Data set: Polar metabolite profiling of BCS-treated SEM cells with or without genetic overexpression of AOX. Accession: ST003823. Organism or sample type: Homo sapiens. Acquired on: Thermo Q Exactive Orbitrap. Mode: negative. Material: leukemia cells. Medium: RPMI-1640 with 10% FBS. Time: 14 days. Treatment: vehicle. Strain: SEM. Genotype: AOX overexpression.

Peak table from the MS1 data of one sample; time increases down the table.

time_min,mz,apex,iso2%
6.88,792.939,1.3e6,-
6.88,229.986,8.6e5,-
6.88,260.992,8.3e5,9
6.88,276.987,5.9e5,-
6.88,586.992,5.3e5,13
6.88,812.923,4.2e5,-
6.88,350.976,3.6e5,-
6.88,275.979,2.6e5,-
6.88,98.743,2.4e5,-
6.88,584.976,2.2e5,-
6.88,273.999,2.0e5,-
6.88,625.951,1.5e5,-
6.88,261.981,1.3e5,-
6.88,185.082,1.2e5,-
6.88,426.070,1.2e5,-
6.88,172.958,1.0e5,-
6.88,277.943,8.6e4,-
6.88,185.969,7.8e4,-
6.88,274.057,6.5e4,-
6.90,112.988,8.8e5,-
6.90,118.041,9.4e4,-
6.90,197.979,6.0e4,-
6.93,87.009,7.2e5,-
6.93,394.986,1.1e5,-
6.93,131.023,7.9e4,-
6.98,208.986,8.3e4,-
7.01,356.999,2.1e5,16
7.01,197.996,8.8e4,-
7.01,390.982,6.1e4,-
7.03,405.028,6.4e4,-
7.03,112.988,7.9e5,-
7.06,87.009,7.2e5,-
7.06,549.025,7.1e4,-
7.06,141.092,6.7e4,-
7.06,181.012,6.5e4,-
7.08,364.052,1.8e5,-
7.08,366.040,1.4e5,-
7.08,122.085,3.5e5,-
7.08,228.993,1.2e5,-
7.08,175.013,1.0e5,-
7.08,185.118,9.8e4,-
7.11,138.986,7.2e5,-
7.11,229.986,5.0e5,-
7.11,260.992,3.7e5,-
7.11,350.975,2.8e5,-
7.11,812.923,2.2e5,-
7.11,586.992,1.7e5,-
7.11,276.987,1.7e5,-
7.11,141.017,1.3e5,-
7.11,394.759,1.3e5,-
7.11,98.743,1.1e5,-
7.11,144.111,1.0e5,-
7.11,625.951,8.3e4,-
7.11,608.975,7.8e4,-
7.11,395.180,7.4e4,-
7.11,183.103,7.0e4,-
7.11,248.078,5.9e4,-
7.13,365.036,1.0e6,-
7.13,201.025,5.5e5,-
7.13,100.004,1.2e5,-
7.15,355.052,3.8e5,-
7.15,337.041,1.2e5,-
7.16,320.062,8.7e5,-
7.16,302.052,6.1e5,-
7.16,189.004,5.4e5,-
7.16,319.078,6.9e4,-
7.18,382.965,2.5e5,-
7.18,338.073,9.9e4,-
7.18,119.035,9.5e5,-
7.18,108.003,1.7e5,-
7.18,139.999,9.7e4,-
7.18,137.024,9.3e4,-
7.18,199.098,8.6e4,-
7.18,187.061,7.6e4,-
7.18,639.073,6.1e4,-
7.20,323.062,2.9e5,-
7.20,333.046,1.2e5,-
7.20,555.003,1.1e5,-
7.20,533.984,1.1e5,-
7.20,595.974,9.5e4,-
7.21,121.029,9.5e5,-
7.21,378.988,7.6e5,-
7.21,752.977,7.2e5,20
7.21,730.992,6.7e5,29
7.21,177.040,6.5e5,-
7.21,142.015,6.0e5,-
7.21,291.008,5.6e5,-
7.21,340.991,4.3e5,21
7.21,231.051,4.2e5,-
7.21,141.019,4.0e5,-
7.21,386.972,3.9e5,13
7.21,260.992,3.1e5,-
7.21,557.019,2.9e5,-
7.21,171.066,2.7e5,-
7.21,774.961,2.5e5,-
7.21,782.950,2.4e5,-
7.21,744.988,2.4e5,-
7.21,91.249,2.4e5,-
7.21,368.984,2.2e5,-
7.21,381.969,1.9e5,-
7.21,207.051,1.8e5,-
7.21,153.991,1.7e5,-
7.21,201.982,1.7e5,-
7.21,351.960,1.7e5,-
7.21,293.051,1.5e5,-
7.21,189.040,1.5e5,-
7.21,201.113,1.4e5,-
7.21,439.045,1.4e5,-
7.21,134.049,1.3e5,-
7.21,273.072,1.2e5,-
7.21,505.002,1.1e5,-
7.21,127.076,1.0e5,-
7.21,149.045,9.9e4,-
7.21,154.996,9.3e4,-
7.21,291.036,8.7e4,-
7.21,241.035,8.5e4,-
7.21,74.025,8.1e4,-
7.21,247.046,7.9e4,-
7.21,135.045,7.3e4,-
7.21,349.014,6.1e4,-
7.23,116.072,1.2e6,-
7.23,120.999,8.9e5,-
7.23,565.005,4.1e5,12
7.23,122.007,3.1e5,-
7.23,493.063,2.9e5,-
7.23,116.035,2.4e5,-
7.23,319.048,2.3e5,-
7.23,363.038,2.3e5,-
7.23,143.071,2.0e5,-
7.23,187.025,1.8e5,-
7.23,373.022,1.6e5,-
7.23,372.971,1.6e5,-
7.23,344.040,1.4e5,-
7.23,256.046,1.3e5,-
7.23,389.016,1.3e5,-
7.23,159.030,1.0e5,-
7.23,288.975,1.0e5,-
7.23,163.061,9.7e4,-
7.23,269.248,9.3e4,-
7.23,103.040,8.9e4,-
7.23,229.958,8.9e4,-
7.23,345.024,8.3e4,-
7.23,580.004,8.1e4,-
7.23,492.067,7.3e4,-
7.23,261.010,6.8e4,-
7.23,444.965,6.7e4,-
7.23,130.051,6.3e4,-
7.25,364.943,4.1e5,-
7.25,364.954,2.7e5,-
7.25,275.041,1.1e5,-
7.25,307.003,9.0e4,-
7.26,122.085,1.2e6,-
7.26,153.067,4.0e5,-
7.26,71.014,3.2e5,-
7.26,280.068,2.8e5,-
7.26,365.022,2.7e5,-
7.26,126.020,2.4e5,-
7.26,274.480,1.9e5,-
7.26,153.992,1.8e5,-
7.26,318.932,1.7e5,-
7.26,485.077,1.4e5,-
7.26,564.009,1.2e5,-
7.26,151.051,1.2e5,-
7.26,296.476,9.7e4,-
7.26,109.041,9.3e4,-
7.26,143.035,7.8e4,-
7.26,549.969,7.7e4,-
7.26,422.062,7.2e4,-
7.26,123.056,7.0e4,-
7.26,465.100,6.6e4,-
7.26,229.083,6.2e4,-
7.28,593.959,5.7e5,-
7.28,294.993,2.7e5,-
7.28,365.053,1.6e5,-
7.28,571.016,1.3e5,-
7.28,385.088,7.6e4,-
7.28,380.986,1.1e6,-
7.28,175.025,1.1e6,-
7.28,586.992,9.1e5,-
7.28,152.996,7.1e5,-
7.28,229.986,6.6e5,-
7.28,150.002,5.8e5,-
7.28,197.030,4.0e5,-
7.28,245.039,4.0e5,-
7.28,228.012,3.8e5,-
7.28,115.004,3.6e5,-
7.28,260.993,3.5e5,-
7.28,275.979,3.5e5,-
7.28,406.993,3.3e5,-
7.28,292.011,3.2e5,-
7.28,332.063,2.9e5,-
7.28,203.020,2.5e5,-
7.28,157.087,2.3e5,-
7.28,407.027,2.0e5,-
7.28,304.067,1.9e5,-
7.28,165.067,1.9e5,-
7.28,416.947,1.8e5,-
7.28,334.990,1.7e5,-
7.28,151.026,1.7e5,-
7.28,191.010,1.7e5,-
7.28,407.063,1.6e5,-
7.28,425.003,1.6e5,-
7.28,217.016,1.5e5,-
7.28,270.101,1.5e5,-
7.28,431.094,1.5e5,-
7.28,219.014,1.4e5,-
7.28,152.035,1.3e5,-
7.28,153.019,1.3e5,-
7.28,330.046,1.3e5,-
7.28,502.981,1.2e5,-
7.28,387.821,1.2e5,-
7.28,244.007,1.2e5,-
7.28,117.075,9.1e4,-
7.28,227.092,8.9e4,-
7.28,130.998,8.2e4,-
7.28,360.995,7.7e4,-
7.28,411.047,7.5e4,-
7.28,127.040,7.4e4,-
7.28,161.046,7.1e4,-
7.28,353.975,6.7e4,-
7.28,494.068,6.2e4,-
7.28,187.061,6.0e4,-
7.30,241.020,6.8e5,-
7.30,579.001,1.7e5,-
7.31,112.988,6.7e5,-
7.31,126.905,5.4e5,-
7.31,423.059,2.4e5,-
7.31,319.987,2.3e5,-
7.31,183.988,1.7e5,-
7.31,197.045,1.1e5,-
7.31,298.003,1.1e5,-
7.31,350.993,9.4e4,-
7.31,378.031,8.7e4,-
7.31,86.033,7.3e4,-
7.31,287.041,6.0e4,-
7.33,94.980,8.9e5,-
7.33,187.098,3.4e5,-
7.33,228.996,2.2e5,-
7.33,381.990,1.6e5,-
7.33,305.051,1.0e5,-
7.33,228.051,6.1e4,-
7.33,514.030,6.0e4,-
7.35,405.028,3.6e5,-
7.36,138.002,1.4e6,-
7.36,242.028,1.3e6,5
7.36,124.023,4.3e5,-
7.36,343.029,1.7e5,-
7.36,278.013,1.6e5,-
7.36,151.994,1.1e5,-
7.36,255.062,9.9e4,-
7.36,525.045,9.3e4,-
7.36,293.997,7.1e4,-
7.36,361.040,6.8e4,-
7.37,586.993,9.7e5,10
7.37,260.993,5.4e5,-
7.37,350.976,4.4e5,-
7.37,276.987,2.9e5,-
7.37,228.012,2.9e5,-
7.37,426.938,2.6e5,-
7.37,273.977,2.0e5,-
7.37,398.958,1.9e5,-
7.37,245.015,1.8e5,-
7.37,375.038,1.6e5,-
7.37,303.975,1.6e5,-
7.37,261.980,1.5e5,-
7.37,395.173,1.4e5,-
7.37,277.994,9.9e4,-
7.37,625.951,9.8e4,-
7.37,382.982,9.1e4,-
7.38,409.043,1.3e6,-
7.38,120.070,8.8e5,-
7.38,229.986,8.5e5,-
7.38,71.014,3.3e5,-
7.38,321.986,1.5e5,-
7.38,416.946,1.5e5,-
7.38,197.977,1.3e5,-
7.38,239.060,1.2e5,-
7.38,198.986,9.8e4,-
7.38,608.974,9.4e4,-
7.38,146.025,8.9e4,-
7.38,135.945,8.8e4,-
7.38,303.045,7.6e4,-
7.38,124.018,7.5e4,-
7.38,234.158,7.5e4,-
7.38,96.009,7.0e4,-
7.38,182.999,7.0e4,-
7.38,84.009,6.6e4,-
7.40,367.007,9.6e4,-
7.40,141.019,2.6e5,-
7.40,170.008,2.2e5,-
7.40,151.061,2.2e5,-
7.40,265.056,1.7e5,-
7.40,303.036,1.3e5,-
7.40,469.083,8.2e4,-
7.40,152.035,7.8e4,-
7.40,292.067,6.1e4,-
7.43,171.030,8.1e5,-
7.43,164.989,1.4e5,-
7.43,215.020,1.4e5,-
7.43,462.078,1.3e5,-
7.43,335.038,7.8e4,-
7.45,143.108,9.5e5,-
7.45,101.061,3.3e5,-
7.45,379.978,2.2e5,-
7.45,137.024,8.0e4,-
7.45,241.020,6.6e4,-
7.47,461.074,6.2e5,-
7.47,479.085,3.2e5,-
7.47,355.052,1.1e5,-
7.47,375.074,9.1e4,-
7.48,305.032,3.2e5,-
7.48,297.047,2.2e5,-
7.48,460.078,1.9e5,-
7.48,476.085,1.9e5,-
7.48,168.009,1.8e5,-
7.48,487.093,1.5e5,-
7.48,259.046,1.4e5,-
7.48,549.986,1.3e5,-
7.48,323.043,1.2e5,-
7.48,169.087,1.0e5,-
7.48,219.032,9.8e4,-
7.48,460.900,9.6e4,-
7.48,304.036,8.9e4,-
7.48,177.092,8.6e4,-
7.48,153.992,8.1e4,-
7.48,478.088,7.9e4,-
7.48,398.058,7.6e4,-
7.48,191.013,7.2e4,-
7.48,158.003,7.0e4,-
7.48,531.116,5.9e4,-
7.50,274.000,6.5e5,-
7.50,362.993,5.6e5,-
7.50,275.013,4.8e5,-
7.50,586.993,3.9e5,-
7.50,260.993,3.4e5,-
7.50,350.976,2.9e5,-
7.50,332.062,1.4e5,-
7.50,416.946,1.2e5,-
7.50,625.951,1.0e5,-
7.50,261.980,1.0e5,-
7.50,321.985,9.0e4,-
7.50,302.052,6.1e4,-
7.50,115.076,7.5e5,-
7.50,145.014,7.4e5,-
7.50,229.986,5.9e5,-
7.50,122.991,2.4e5,-
7.50,127.999,2.3e5,-
7.50,273.976,1.7e5,-
7.50,276.987,1.7e5,-
7.50,228.013,1.6e5,-
7.50,275.979,1.5e5,-
7.50,584.976,1.1e5,-
7.50,168.984,8.1e4,-
7.50,334.996,6.3e4,-
7.50,135.045,6.2e4,-
7.53,206.031,1.1e6,-
7.53,123.015,8.3e5,-
7.53,87.045,3.8e5,-
7.53,166.054,3.3e5,-
7.53,189.091,2.0e5,-
7.53,169.000,1.5e5,-
7.53,185.082,1.3e5,-
7.53,390.982,1.2e5,-
7.53,249.149,1.1e5,-
7.53,113.024,1.1e5,-
7.53,453.088,1.0e5,-
7.53,402.061,9.6e4,-
7.53,183.103,8.3e4,-
7.53,152.981,7.7e4,-
7.53,100.988,7.1e4,-
7.53,81.046,7.0e4,-
7.55,424.054,1.7e5,-
7.55,212.075,6.0e4,-
7.57,291.008,1.4e5,-
7.58,362.993,3.3e5,-
7.58,347.026,2.6e5,-
7.58,229.986,2.0e5,-
7.58,254.015,1.3e5,-
7.58,228.013,1.2e5,-
7.58,321.985,8.5e4,-
7.60,149.046,1.1e5,-
7.60,199.134,6.8e4,-
7.60,125.024,6.7e4,-
7.60,100.012,6.2e4,-
7.62,235.170,8.3e4,-
7.63,80.965,6.8e5,-
7.63,425.057,1.9e5,-
7.63,162.041,1.9e5,-
7.63,784.155,1.7e5,-
7.63,405.048,1.4e5,-
7.63,170.993,1.3e5,-
7.63,407.063,1.1e5,-
7.63,200.986,7.7e4,-
7.63,261.149,7.7e4,-
7.63,155.071,6.6e4,-
7.63,159.103,6.5e4,-
7.63,281.028,6.4e4,-
7.65,406.044,4.4e5,-
7.66,330.047,2.4e5,-
7.66,201.981,6.7e4,-
